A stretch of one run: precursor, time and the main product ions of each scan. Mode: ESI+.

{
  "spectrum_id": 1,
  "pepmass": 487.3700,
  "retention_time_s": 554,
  "mz": [133.1031, 143.0935, 159.1179, 165.1248, 180.0076, 192.0349, 441.8852, 485.3263, 485.3703, 487.3708],
  "intensity": [52, 57, 59, 52, 55, 52, 53, 72, 52, 1000]
}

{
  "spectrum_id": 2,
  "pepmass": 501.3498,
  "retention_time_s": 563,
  "mz": [107.0882, 109.0649, 109.0983, 121.1038, 149.1325, 161.0960, 191.1011, 337.2674, 499.3747, 501.3479],
  "intensity": [55, 51, 89, 68, 71, 56, 52, 133, 305, 1000]
}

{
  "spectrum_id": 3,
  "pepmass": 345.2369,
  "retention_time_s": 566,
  "mz": [111.0468, 121.0972, 136.0469, 148.1207, 173.1315, 182.0274, 267.1725, 343.2195, 343.2591, 345.2345],
  "intensity": [112, 183, 111, 117, 114, 111, 109, 346, 127, 1000]
}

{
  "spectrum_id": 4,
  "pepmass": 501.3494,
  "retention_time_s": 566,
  "mz": [159.1197, 173.1352, 177.1605, 217.1921, 247.1669, 251.1334, 467.3157, 498.3707, 499.3668, 501.3503],
  "intensity": [55, 96, 175, 61, 59, 60, 60, 56, 308, 1000]
}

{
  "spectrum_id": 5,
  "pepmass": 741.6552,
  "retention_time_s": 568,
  "mz": [109.0996, 123.1148, 135.1144, 137.1310, 149.1315, 163.1455, 177.1617, 205.1932, 633.5872, 634.5930],
  "intensity": [875, 525, 708, 695, 1000, 811, 623, 477, 638, 506]
}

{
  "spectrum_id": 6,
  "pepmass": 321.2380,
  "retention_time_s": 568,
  "mz": [107.0827, 109.0652, 123.0809, 149.1296, 151.1093, 179.1406, 303.2266, 304.2308, 312.1954, 321.2395],
  "intensity": [130, 156, 161, 128, 1000, 153, 112, 108, 110, 129]
}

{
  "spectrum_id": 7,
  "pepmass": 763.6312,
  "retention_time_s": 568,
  "mz": [155.0688, 177.1026, 279.2032, 293.2061, 294.2005, 329.2271, 331.2247, 345.2305, 761.4417, 763.6337],
  "intensity": [52, 50, 54, 89, 46, 53, 48, 131, 47, 1000]
}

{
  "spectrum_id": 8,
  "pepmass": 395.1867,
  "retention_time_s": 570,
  "mz": [99.0427, 129.0611, 135.1177, 155.0697, 159.1092, 175.1431, 309.1736, 315.2165, 327.1805, 345.1924],
  "intensity": [178, 169, 229, 1000, 281, 240, 214, 214, 216, 347]
}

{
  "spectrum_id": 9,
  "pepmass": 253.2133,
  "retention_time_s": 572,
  "mz": [182.0839, 188.0816, 189.0888, 191.1067, 196.0976, 197.1064, 200.0773, 203.1044, 205.1030, 226.1071],
  "intensity": [126, 221, 357, 167, 1000, 180, 129, 194, 168, 241]
}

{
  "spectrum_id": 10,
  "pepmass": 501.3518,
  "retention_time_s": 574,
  "mz": [121.0976, 123.0736, 135.1169, 163.1465, 180.1014, 185.1342, 223.1696, 231.1781, 499.3682, 501.3519],
  "intensity": [60, 58, 58, 43, 68, 55, 46, 64, 289, 1000]
}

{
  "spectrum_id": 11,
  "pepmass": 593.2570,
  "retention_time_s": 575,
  "mz": [124.0826, 180.0998, 181.1049, 293.2043, 299.1358, 300.1392, 301.1512, 302.1533, 325.2108, 593.2582],
  "intensity": [106, 735, 165, 106, 1000, 298, 603, 110, 109, 276]
}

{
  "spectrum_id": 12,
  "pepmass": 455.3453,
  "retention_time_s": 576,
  "mz": [119.0830, 147.1151, 149.1306, 163.1421, 175.1440, 177.1597, 189.1604, 201.1618, 203.1772, 205.1586],
  "intensity": [334, 370, 385, 279, 513, 267, 439, 263, 1000, 354]
}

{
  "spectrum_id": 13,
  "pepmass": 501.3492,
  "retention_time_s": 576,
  "mz": [121.1024, 135.1145, 189.1228, 221.1475, 295.1621, 337.2602, 484.3171, 485.3180, 499.3677, 501.3500],
  "intensity": [97, 105, 98, 115, 89, 106, 87, 111, 521, 1000]
}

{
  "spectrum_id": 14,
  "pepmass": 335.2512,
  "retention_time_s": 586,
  "mz": [111.0489, 117.0659, 137.0568, 145.0630, 159.1205, 162.0642, 177.0881, 178.0899, 190.0851, 257.1414],
  "intensity": [191, 386, 191, 1000, 195, 262, 920, 225, 205, 191]
}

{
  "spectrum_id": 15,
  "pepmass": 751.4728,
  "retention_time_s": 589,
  "mz": [173.1305, 181.1031, 215.1768, 227.1987, 228.1958, 229.2031, 312.1458, 355.2485, 359.2944, 751.4738],
  "intensity": [34, 33, 35, 55, 35, 33, 33, 48, 42, 1000]
}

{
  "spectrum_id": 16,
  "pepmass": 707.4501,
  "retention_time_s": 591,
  "mz": [175.1028, 181.0992, 227.2024, 331.1783, 337.1921, 366.2009, 419.1627, 507.2643, 705.4442, 707.4471],
  "intensity": [51, 53, 59, 50, 64, 104, 56, 51, 56, 1000]
}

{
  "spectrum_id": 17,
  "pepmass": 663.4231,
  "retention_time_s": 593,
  "mz": [295.1143, 317.2047, 318.2079, 322.2307, 344.2190, 366.1997, 367.2027, 371.2065, 661.3633, 663.4259],
  "intensity": [59, 296, 183, 54, 60, 743, 173, 55, 61, 1000]
}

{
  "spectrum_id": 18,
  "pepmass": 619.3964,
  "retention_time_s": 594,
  "mz": [317.2108, 321.2284, 327.2310, 345.2215, 372.1408, 393.9753, 475.9937, 539.9995, 558.0078, 619.3964],
  "intensity": [123, 110, 101, 62, 73, 61, 79, 274, 149, 1000]
}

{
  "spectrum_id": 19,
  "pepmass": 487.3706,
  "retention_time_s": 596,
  "mz": [133.0978, 157.0999, 187.0372, 187.1469, 243.1281, 381.3126, 485.3143, 485.3586, 485.7805, 487.3686],
  "intensity": [221, 256, 318, 198, 211, 213, 306, 306, 236, 1000]
}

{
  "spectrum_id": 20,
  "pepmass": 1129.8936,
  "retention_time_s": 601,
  "mz": [149.1314, 163.1469, 195.1365, 249.1827, 323.2715, 341.2827, 342.2856, 359.2960, 360.2964, 361.2987],
  "intensity": [45, 44, 56, 49, 71, 221, 57, 1000, 416, 48]
}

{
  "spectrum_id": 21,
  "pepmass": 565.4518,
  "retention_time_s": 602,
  "mz": [121.0996, 135.1158, 149.1312, 163.1464, 177.1617, 195.1358, 323.2708, 341.2814, 359.2921, 360.2945],
  "intensity": [182, 204, 317, 221, 167, 232, 205, 186, 1000, 240]
}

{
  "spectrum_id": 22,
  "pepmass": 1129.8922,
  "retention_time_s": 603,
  "mz": [323.2715, 341.2823, 359.2940, 360.2959],
  "intensity": [43, 108, 1000, 206]
}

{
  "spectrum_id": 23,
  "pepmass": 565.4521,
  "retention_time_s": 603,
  "mz": [135.1154, 149.1309, 163.1461, 177.1613, 195.1351, 209.1503, 323.2701, 341.2816, 359.2909, 360.2957],
  "intensity": [203, 266, 215, 180, 193, 190, 236, 243, 1000, 379]
}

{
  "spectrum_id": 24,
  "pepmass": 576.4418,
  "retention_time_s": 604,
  "mz": [135.1155, 149.0231, 149.1323, 181.1218, 289.1742, 301.1389, 341.2831, 359.2921, 360.2937, 399.2816],
  "intensity": [105, 188, 143, 79, 94, 1000, 103, 256, 108, 106]
}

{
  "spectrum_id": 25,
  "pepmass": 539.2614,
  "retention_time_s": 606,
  "mz": [169.1143, 301.1325, 466.2374, 467.2463, 480.2481, 481.2465, 512.8228, 521.2503, 537.3408, 539.2623],
  "intensity": [20, 24, 29, 19, 141, 43, 20, 22, 30, 1000]
}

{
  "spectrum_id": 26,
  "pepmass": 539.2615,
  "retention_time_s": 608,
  "mz": [149.1318, 201.1693, 350.2784, 359.2195, 361.8681, 400.3421, 479.5396, 482.2465, 497.9735, 539.2603],
  "intensity": [159, 130, 97, 124, 95, 104, 99, 135, 93, 1000]
}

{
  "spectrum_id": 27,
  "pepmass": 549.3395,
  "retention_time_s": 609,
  "mz": [180.0993, 229.1668, 257.1625, 258.1650],
  "intensity": [146, 53, 1000, 227]
}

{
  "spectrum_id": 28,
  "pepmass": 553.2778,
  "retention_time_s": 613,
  "mz": [465.2219, 473.3409, 481.2672, 509.2478, 510.2503, 525.2846, 526.2875, 535.2648, 551.3493, 553.2763],
  "intensity": [35, 47, 32, 101, 31, 69, 23, 51, 97, 1000]
}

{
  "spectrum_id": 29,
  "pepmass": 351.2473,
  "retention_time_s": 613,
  "mz": [109.1005, 132.9538, 134.9771, 151.0744, 154.9848, 177.1220, 220.1234, 263.0923, 291.2188, 351.2502],
  "intensity": [163, 183, 118, 180, 119, 156, 119, 126, 155, 1000]
}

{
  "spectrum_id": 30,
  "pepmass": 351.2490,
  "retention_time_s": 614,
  "mz": [93.0686, 109.1120, 111.0787, 143.1180, 165.0927, 224.1586, 291.2368, 331.1610, 331.2551, 351.2466],
  "intensity": [125, 125, 124, 137, 154, 139, 215, 122, 125, 1000]
}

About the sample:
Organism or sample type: Homo sapiens
Mass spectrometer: maXis
Study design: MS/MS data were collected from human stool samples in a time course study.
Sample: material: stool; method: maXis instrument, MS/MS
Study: Human Stool Study from Human Stool
